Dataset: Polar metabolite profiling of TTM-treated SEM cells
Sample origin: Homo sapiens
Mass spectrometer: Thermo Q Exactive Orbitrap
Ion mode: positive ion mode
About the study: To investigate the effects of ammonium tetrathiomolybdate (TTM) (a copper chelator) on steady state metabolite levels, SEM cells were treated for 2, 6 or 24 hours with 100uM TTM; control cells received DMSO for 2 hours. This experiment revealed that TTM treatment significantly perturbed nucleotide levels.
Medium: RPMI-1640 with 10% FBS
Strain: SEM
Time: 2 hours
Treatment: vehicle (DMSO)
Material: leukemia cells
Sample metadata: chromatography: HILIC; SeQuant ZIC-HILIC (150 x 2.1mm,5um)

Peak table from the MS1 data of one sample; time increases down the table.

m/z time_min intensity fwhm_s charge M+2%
240.072 12.12 4.2e5 13 - -
331.078 12.12 3.2e5 18 - -
350.072 12.12 2.9e5 83 - -
205.035 12.12 2.4e5 13 - -
261.001 12.12 1.3e5 11 - -
322.993 12.14 2.1e5 25 - -
606.086 12.16 1.1e5 14 - -
95.061 12.18 2.5e5 80 - -
390.066 12.20 1.4e5 51 - -
341.004 12.20 1.1e5 26 - -
372.114 12.26 1.2e5 26 - -
301.067 12.29 1.3e5 34 - -
400.146 12.29 1.1e5 27 - -
208.046 12.31 5.7e5 24 - -
292.103 12.31 1.5e5 17 - -
377.070 12.33 2.3e5 25 - -
306.094 12.37 1.9e5 12 - -
328.076 12.37 9.9e4 12 - -
343.028 12.39 1.7e5 13 - -
988.650 12.41 1.3e5 7 - -
440.105 12.41 1.3e5 99 - -
243.966 12.45 9.1e4 17 - -
189.160 12.47 2.2e5 34 - -
376.049 12.47 1.6e5 37 - -
354.067 12.47 9.9e4 28 - -
188.176 12.49 4.2e5 78 - -
241.119 12.53 2.5e5 65 - -
424.103 12.53 1.7e5 14 - -
395.093 12.53 9.7e4 17 - -
397.090 12.57 1.2e5 33 - -
369.250 12.59 2.0e5 35 - -
331.028 12.59 1.4e5 13 - -
399.125 12.59 9.4e4 30 - -
309.046 12.61 1.9e5 12 - -
336.057 12.61 1.4e5 34 - -
545.967 12.65 1.2e5 21 - -
373.039 12.67 1.3e5 19 - -
563.979 12.67 1.1e5 21 - -
341.049 12.69 2.2e5 27 - -
545.983 12.69 2.2e5 24 - -
364.125 12.69 1.8e5 26 - -
345.044 12.69 8.8e4 38 - -
152.057 12.71 1.0e5 27 - -
115.087 12.75 1.1e5 72 - -
116.071 12.81 4.5e5 39 - -
147.077 12.81 3.1e5 5 - -
988.651 12.81 1.1e5 8 - -
203.067 12.81 8.9e4 12 - -
339.056 12.83 3.3e5 15 - -
278.088 12.83 3.0e5 17 - -
361.039 12.83 2.3e5 19 - -
133.098 12.83 1.8e5 28 - -
384.115 12.83 1.8e5 18 - -
371.094 12.83 1.6e5 20 - -
249.072 12.83 1.5e5 13 - -
167.082 12.85 4.3e5 72 - -
284.061 12.85 9.6e4 113 - -
456.100 12.85 9.6e4 20 - -
462.089 12.87 9.5e4 32 - -
988.826 12.87 8.7e4 32 - -
356.120 12.89 1.1e5 17 - -
333.044 12.91 1.7e5 20 - -
328.088 12.93 8.8e4 28 - -
259.129 12.94 8.8e5 41 - -
197.093 12.94 3.9e5 69 - -
256.046 12.94 9.7e4 28 - -
405.010 12.94 9.4e4 14 - -
377.034 12.96 8.8e4 15 - -
260.133 13.00 1.1e5 37 - -
156.085 13.08 1.9e5 49 - -
157.170 13.08 1.0e5 115 - -
161.129 13.10 4.6e5 27 - -
144.102 13.10 2.1e5 30 - -
300.033 13.10 9.1e4 14 - -
276.994 13.12 1.1e5 15 - -
324.093 13.18 1.9e5 15 - -
301.017 13.20 1.5e5 14 - -
279.035 13.20 1.1e5 17 - -
988.767 13.20 8.7e4 9 - -
356.083 13.30 1.9e5 20 - -
331.028 13.32 1.7e5 27 - -
228.106 13.32 1.0e5 48 - -
319.162 13.32 9.8e4 32 - -
309.046 13.38 1.2e5 28 - -
289.140 13.40 6.4e5 31 - -
193.144 13.42 9.4e4 399 - -
287.124 13.44 1.2e5 73 - -
392.120 13.44 1.1e5 17 - -
227.103 13.50 8.8e5 59 - -
257.114 13.52 3.0e5 67 - -
255.098 13.54 1.2e5 44 - -
346.064 13.56 2.0e5 14 - -
160.076 13.56 1.3e5 89 - -
194.045 13.58 2.9e5 17 - -
212.056 13.58 2.5e5 14 - -
714.646 13.58 1.3e5 9 - -
665.130 13.60 7.5e5 11 1 7
366.042 13.60 3.8e5 17 1 -
380.131 13.61 6.4e5 13 1 -
276.072 13.61 4.2e5 14 1 -
258.061 13.61 2.3e5 17 - -
216.106 13.61 2.0e5 40 - -
373.161 13.61 1.6e5 27 - -
555.149 13.61 1.6e5 14 - -
425.141 13.61 1.5e5 14 - -
388.023 13.61 9.8e4 19 - -
492.184 13.61 9.7e4 13 - -
286.056 13.63 2.9e5 15 - -
252.138 13.65 1.1e5 227 - -
246.182 13.71 2.9e5 31 - -
317.110 13.73 1.0e5 9 - -
317.062 13.83 1.6e5 24 - -
130.087 13.85 9.2e5 26 - -
90.095 13.87 9.0e4 26 - -
129.103 13.91 9.5e4 54 - -
154.124 13.93 1.8e5 36 - -
186.096 13.93 1.4e5 36 - -
148.117 13.93 1.1e5 26 - -
176.092 13.99 2.9e5 36 - -
84.081 14.01 1.1e5 37 - -
275.124 14.05 3.1e5 74 - -
256.176 14.11 8.8e4 386 - -
128.071 14.13 1.0e5 72 - -
286.249 14.13 1.0e5 256 - -
189.088 14.15 1.4e5 39 - -
272.144 14.19 9.1e4 217 - -
203.103 14.21 9.5e4 52 - -
448.365 14.25 1.3e5 202 - -
367.095 14.25 1.1e5 256 - -
381.078 14.31 9.2e4 25 - -
175.132 14.34 1.4e5 21 - -
326.012 14.38 1.1e5 15 - -
158.093 14.40 8.1e5 28 - -
116.071 14.40 5.9e5 35 - -
305.135 14.40 3.2e5 24 - -
184.130 14.40 2.8e5 26 - -
253.097 14.40 1.6e5 31 - -
210.101 14.40 1.4e5 299 - -
127.098 14.40 1.3e5 34 - -
391.053 14.40 9.1e4 22 - -
130.098 14.42 6.7e5 27 - -
304.030 14.42 2.8e5 13 - -
243.098 14.42 2.0e5 53 - -
138.106 14.42 1.8e5 31 - -
167.104 14.42 1.3e5 27 - -
386.208 14.42 1.2e5 25 - -
156.102 14.42 8.8e4 371 - -
184.124 14.44 9.1e5 29 - -
197.101 14.44 6.8e5 25 - -
219.083 14.44 2.2e5 26 - -
207.110 14.44 1.8e5 22 - -
70.065 14.44 1.8e5 16 - -
187.132 14.44 9.1e4 26 - -
175.113 14.46 4.0e5 14 - -
122.085 14.46 1.0e5 29 - -
175.127 14.48 5.1e5 28 - -
185.136 14.48 1.4e5 25 - -
157.109 14.48 1.0e5 29 - -
175.134 14.48 9.0e4 29 - -
177.123 14.50 2.7e5 27 - -
175.130 14.50 2.2e5 29 - -
175.107 14.50 1.3e5 22 - -
341.219 14.52 1.2e5 270 - -
147.092 14.52 9.2e4 301 - -
175.126 14.56 3.9e5 26 - -
199.181 14.66 1.1e5 427 - -
311.270 14.68 8.6e4 300 - -
183.077 14.78 1.5e5 52 - -
189.135 14.91 2.4e5 25 - -
205.082 15.29 1.6e5 38 - -
179.036 15.29 1.3e5 49 - -
162.009 15.49 1.4e5 232 - -
391.962 15.51 1.1e5 224 - -
114.068 15.59 1.0e5 73 - -
98.072 15.61 9.9e4 18 - -
113.067 15.71 9.4e4 46 - -
96.045 15.73 1.5e5 89 - -
113.075 15.73 1.0e5 70 - -
113.068 15.73 8.8e4 30 - -
185.093 15.87 4.5e5 6 - -
219.098 15.87 1.2e5 7 - -
203.103 15.87 1.2e5 8 - -
154.991 15.89 2.0e5 8 - -
365.208 15.95 8.6e4 51 - -
170.118 15.97 2.1e5 332 - -
198.149 15.97 1.3e5 441 - -
229.200 16.01 1.0e5 82 - -
173.118 16.01 9.7e4 188 - -
100.076 16.05 1.2e5 413 - -
217.192 16.05 1.0e5 57 - -
236.165 16.05 8.9e4 152 - -
198.113 16.07 1.3e5 93 - -
173.137 16.09 1.1e5 117 - -
163.076 16.09 1.0e5 375 - -
146.981 16.11 5.6e5 327 - -
436.343 16.11 2.8e5 73 - -
156.139 16.11 2.2e5 515 - -
152.048 16.13 8.5e5 721 - -
329.006 16.13 4.1e5 340 1 -
240.143 16.13 1.3e5 113 - -
132.102 16.13 1.1e5 94 - -
273.254 16.13 9.7e4 54 - -
339.265 16.13 9.2e4 55 - -
125.108 16.18 9.7e4 92 - -
185.093 16.20 8.5e5 6 - -
147.077 16.20 5.0e5 7 - -
116.071 16.20 4.7e5 8 - -
130.050 16.20 3.8e5 7 - -
201.088 16.20 2.5e5 6 - -
174.088 16.20 2.5e5 5 - -
219.098 16.20 2.3e5 5 - -
104.107 16.20 2.0e5 6 - -
203.103 16.20 1.9e5 7 - -
141.066 16.20 1.8e5 8 - -
189.088 16.20 1.8e5 8 - -
143.082 16.20 1.8e5 49 - -
139.051 16.20 1.8e5 116 - -
129.066 16.20 1.6e5 11 - -
159.077 16.20 1.5e5 11 - -
177.088 16.20 1.3e5 15 - -
168.069 16.20 1.3e5 14 - -
173.093 16.20 1.0e5 25 - -
171.077 16.20 1.0e5 12 - -
169.134 16.20 1.0e5 125 - -
199.108 16.20 8.6e4 30 - -
239.140 16.22 8.1e5 178 - -
284.197 16.22 5.3e5 63 1 -
428.277 16.22 2.8e5 64 1 -
193.134 16.22 2.4e5 349 - -
172.117 16.22 2.0e5 168 - -
254.176 16.22 1.2e5 112 - -
212.128 16.22 1.1e5 77 - -
277.201 16.22 1.1e5 181 - -
383.219 16.22 1.1e5 80 - -
212.085 16.22 8.6e4 100 - -
168.139 16.24 4.2e5 172 1 -
327.009 16.24 3.9e5 410 - -
290.270 16.24 2.9e5 531 - -
276.196 16.24 2.8e5 142 - -
279.160 16.24 2.8e5 376 - -
155.107 16.24 2.3e5 167 - -
244.191 16.24 1.9e5 93 - -
241.155 16.24 1.6e5 170 - -
331.003 16.24 1.4e5 185 - -
190.050 16.24 1.2e5 420 - -
205.087 16.24 1.0e5 111 - -
396.917 16.24 1.0e5 208 - -
400.245 16.24 1.0e5 110 - -
214.100 16.24 9.6e4 70 - -
153.091 16.24 9.3e4 375 - -
109.102 16.26 2.0e5 174 - -
313.144 16.26 1.5e5 437 - -
313.176 16.26 1.1e5 160 - -
150.027 16.32 8.8e4 374 - -
149.060 16.34 1.1e5 389 - -
163.133 16.46 1.0e5 399 - -
400.889 16.92 1.4e5 203 - -
335.946 17.22 9.2e4 160 - -
177.088 17.24 1.2e5 49 - -
117.066 17.28 1.5e5 47 - -
311.946 17.30 1.4e5 136 - -
256.984 17.30 8.9e4 159 - -
399.252 17.34 2.2e5 30 - -
482.406 17.34 8.7e4 5 - -
185.093 17.38 4.0e5 6 - -
147.077 17.38 4.0e5 44 - -
219.098 17.38 1.5e5 4 - -
117.114 17.38 1.5e5 92 - -
104.107 17.38 1.3e5 8 - -
201.088 17.38 1.2e5 7 - -
203.103 17.38 9.4e4 7 - -
181.009 17.38 8.8e4 22 - -
375.938 17.46 1.9e5 160 - -
440.945 17.46 1.4e5 45 - -
274.995 17.48 1.1e5 160 - -
261.121 17.54 1.1e5 159 - -
197.017 17.68 1.4e5 147 - -
98.072 17.70 1.3e5 7 - -
198.002 17.76 1.0e5 151 - -
250.051 17.78 1.6e5 159 - -
193.095 17.78 9.4e4 67 - -
161.051 17.84 1.8e5 143 - -
297.961 17.84 1.2e5 116 - -
393.949 17.84 9.9e4 91 - -
74.099 17.84 9.0e4 29 - -
143.040 17.86 3.5e5 214 - -
119.040 17.86 9.0e4 121 - -
378.901 17.94 1.3e5 140 - -
278.904 17.94 1.3e5 111 - -
351.938 17.96 2.5e5 105 - -
218.937 17.98 9.6e4 66 - -
374.904 18.04 3.4e5 54 1 11
452.882 18.04 2.5e5 91 - -
322.911 18.04 1.0e5 191 - -
438.843 18.06 1.5e5 31 - -
140.959 18.06 1.1e5 67 - -
300.886 18.06 8.9e4 26 - -
422.868 18.08 9.3e4 28 - -
144.928 18.10 7.3e5 28 - -
296.927 18.10 1.6e5 13 - -
105.066 18.10 1.3e5 23 - -
202.922 18.12 1.4e5 14 - -
400.858 18.12 9.3e4 7 - -
164.930 18.12 8.8e4 19 - -
308.887 18.12 8.6e4 11 - -
250.892 18.14 2.1e5 12 - -
356.857 18.14 1.4e5 12 - -
202.934 18.14 1.1e5 11 - -
362.899 18.14 9.8e4 7 - -
462.821 18.14 8.9e4 11 - -
218.949 18.16 1.1e5 13 - -
199.170 18.20 9.5e4 229 - -
158.166 18.24 3.2e5 182 - -
179.036 18.24 2.4e5 25 - -
202.069 18.24 1.2e5 19 - -
837.731 18.30 1.1e5 5 - -
939.753 18.30 1.1e5 7 - -
908.749 18.30 8.6e4 7 - -
773.758 18.32 1.1e5 6 - -
907.779 18.33 1.3e5 6 - -
84.964 18.35 1.3e5 5 - -
235.081 18.35 1.2e5 7 - -
140.972 18.37 3.6e5 14 - -
331.210 18.37 3.1e5 47 - -
218.187 18.37 3.1e5 291 - -
286.929 18.37 1.9e5 38 - -
129.139 18.39 6.4e5 132 - -
128.942 18.39 3.8e5 15 - -
268.894 18.39 1.0e5 8 - -
128.971 18.41 3.0e5 7 - -
135.102 18.41 2.7e5 403 - -
259.152 18.41 2.3e5 12 - -
75.056 18.41 2.0e5 40 - -
405.200 18.41 1.7e5 7 - -
398.842 18.41 1.5e5 7 - -
856.268 18.41 1.4e5 9 - -
418.873 18.41 1.2e5 10 - -
212.033 18.43 6.9e5 26 - -
215.126 18.43 4.4e5 33 - -
762.767 18.43 3.9e5 23 - -
801.816 18.43 2.7e5 28 - -
250.178 18.43 2.0e5 26 - -
129.114 18.43 1.3e5 8 - -
273.168 18.45 5.9e5 52 - -
571.852 18.45 5.6e5 15 - -
601.849 18.45 4.5e5 20 - -
823.297 18.45 3.2e5 17 - -
162.009 18.45 2.8e5 26 - -
128.914 18.45 2.8e5 28 - -
128.992 18.45 2.7e5 24 - -
252.026 18.45 2.2e5 25 - -
299.183 18.45 1.7e5 35 - -
316.907 18.45 1.7e5 24 - -
296.052 18.45 1.6e5 8 - -
136.022 18.45 1.4e5 439 - -
833.787 18.47 9.3e5 18 - -
466.843 18.47 8.0e5 11 - -
605.794 18.47 7.9e5 13 - -
403.887 18.47 7.3e5 23 - -
593.833 18.47 5.4e5 22 - -
625.804 18.47 5.4e5 10 - -
464.858 18.47 4.5e5 20 - -
105.043 18.47 4.2e5 22 - -
194.115 18.47 3.2e5 24 - -
236.934 18.47 3.1e5 15 - -
169.980 18.47 2.8e5 18 - -
315.907 18.47 2.5e5 18 - -
250.949 18.47 2.3e5 25 - -
634.850 18.47 2.2e5 11 - -
743.761 18.47 2.0e5 21 - -
213.110 18.47 1.7e5 10 - -
979.769 18.47 1.5e5 12 - -
316.921 18.49 4.7e5 24 - -
948.768 18.49 4.5e5 14 - -
792.297 18.49 4.0e5 6 - -
465.887 18.49 3.6e5 17 - -
937.778 18.49 3.2e5 16 - -
528.855 18.49 3.1e5 15 - -
814.279 18.49 2.6e5 15 - -
834.288 18.49 2.5e5 20 - -
689.777 18.49 2.3e5 17 - -
72.757 18.49 1.8e5 21 - -
976.667 18.49 1.7e5 23 - -
72.758 18.49 1.7e5 22 - -
854.296 18.49 1.5e5 11 - -
274.895 18.51 9.3e5 24 - -
274.923 18.51 7.6e5 20 - -
488.843 18.51 7.3e5 18 - -
128.946 18.51 6.7e5 22 - -
778.832 18.51 6.7e5 21 - -
855.768 18.51 5.7e5 16 - -
593.809 18.51 5.3e5 15 - -
615.816 18.51 5.0e5 18 - -
674.839 18.51 4.9e5 14 - -
888.741 18.51 4.0e5 14 1 -
477.847 18.51 3.8e5 20 - -
572.853 18.51 3.4e5 17 - -
248.932 18.51 3.3e5 25 - -
761.296 18.51 2.7e5 14 - -
805.762 18.51 2.7e5 11 - -
